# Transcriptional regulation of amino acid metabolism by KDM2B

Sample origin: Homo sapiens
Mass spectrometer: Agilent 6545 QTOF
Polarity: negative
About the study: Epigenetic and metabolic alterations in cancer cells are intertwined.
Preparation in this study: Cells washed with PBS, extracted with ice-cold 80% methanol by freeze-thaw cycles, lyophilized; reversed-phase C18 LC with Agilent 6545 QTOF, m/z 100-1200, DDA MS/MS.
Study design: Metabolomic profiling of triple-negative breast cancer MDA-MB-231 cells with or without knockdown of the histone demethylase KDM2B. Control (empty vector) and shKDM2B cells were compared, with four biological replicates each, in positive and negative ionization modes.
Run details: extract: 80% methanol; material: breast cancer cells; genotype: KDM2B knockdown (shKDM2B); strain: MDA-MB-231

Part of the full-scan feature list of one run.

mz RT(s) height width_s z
233.155 910 4.1e5 4 1
425.104 912 2.2e7 4 1
277.050 912 5.9e5 154 1
277.192 917 1.0e7 4 1
323.198 917 1.7e6 4 1
234.186 918 1.0e6 4 1
313.170 918 9.2e5 4 1
275.166 919 9.0e5 4 1
221.155 929 2.0e6 4 1
271.192 930 7.3e5 4 1
423.124 932 8.5e5 4 1
469.094 934 4.3e5 7 -
363.088 938 6.8e5 4 1
305.187 941 1.8e6 4 1
501.136 941 8.5e5 5 1
351.193 941 3.7e5 4 1
229.181 949 3.4e5 4 1
235.170 952 3.5e5 3 1
250.145 957 5.7e5 4 -
269.213 960 9.2e5 5 1
285.207 963 5.3e5 5 1
271.228 970 9.9e5 7 1
175.020 970 4.1e5 8 -
276.161 973 4.9e5 4 -
265.148 973 8.5e6 7 1
174.955 973 3.9e5 23 -
269.213 980 3.5e5 5 1
243.196 984 5.5e5 3 1
271.229 987 3.9e5 4 1
269.213 990 6.1e5 4 1
297.153 991 1.6e6 16 1
271.228 996 4.4e5 5 1
175.020 998 3.9e5 10 -
269.213 1005 6.4e5 4 1
377.200 1005 5.5e5 4 1
271.228 1007 3.7e5 4 1
309.174 1008 8.7e5 7 1
190.928 1008 6.1e5 393 1
146.938 1010 3.6e5 364 -
257.212 1015 6.1e5 3 1
279.163 1017 4.5e5 7 1
297.244 1019 7.5e5 7 1
269.213 1022 1.3e6 3 1
299.259 1022 5.9e5 9 1
353.200 1024 4.2e5 6 -
311.169 1034 3.2e6 18 1
271.228 1042 2.4e6 4 1
297.244 1047 3.5e5 4 1
271.228 1059 1.1e6 5 1
297.244 1060 4.3e5 5 1
293.179 1062 2.0e6 9 1
285.244 1068 3.9e5 4 1
473.283 1074 3.4e5 16 1
297.244 1075 7.2e5 4 1
581.528 1077 5.4e5 23 -
325.185 1077 2.5e6 23 1
536.390 1079 6.2e5 63 -
457.372 1085 8.5e5 50 1
535.387 1086 1.7e6 62 -
549.401 1086 5.6e5 62 1
299.260 1094 1.9e6 4 1
609.557 1095 4.2e5 29 1
283.264 1099 7.8e5 7 1
176.022 1112 4.8e5 233 -
177.018 1114 5.9e5 264 -
191.034 1117 5.7e5 49 -
290.070 1117 4.2e5 42 -
190.038 1118 4.8e5 43 -
119.032 1118 4.7e5 44 -
234.045 1119 7.5e5 42 -
235.041 1119 7.3e5 38 -
320.061 1119 5.9e5 41 -
232.047 1120 2.2e6 42 -
276.054 1120 1.8e6 45 -
277.050 1120 1.1e6 45 -
231.050 1120 1.1e6 45 -
131.012 1120 6.2e5 42 -
246.062 1120 5.5e5 39 -
233.043 1120 1.7e6 44 -
188.039 1120 4.2e5 39 -
248.024 1122 1.5e6 33 -
104.019 1122 1.1e6 46 -
116.999 1122 3.7e5 30 -
321.057 1122 3.5e5 42 1
204.017 1122 5.1e6 40 -
105.016 1122 2.2e6 48 -
249.020 1122 1.5e6 34 -
159.007 1123 1.4e6 39 -
158.011 1123 9.4e5 39 -
151.021 1123 8.1e5 46 -
319.064 1123 4.7e5 39 -
189.035 1124 4.2e5 38 -
179.014 1124 4.1e5 37 1
274.061 1124 3.7e5 41 -
205.013 1125 7.1e6 40 -
218.031 1125 5.1e6 46 -
219.027 1125 4.5e6 45 1
263.034 1125 2.7e6 49 -
203.020 1125 1.3e6 39 -
275.058 1125 1.1e6 45 -
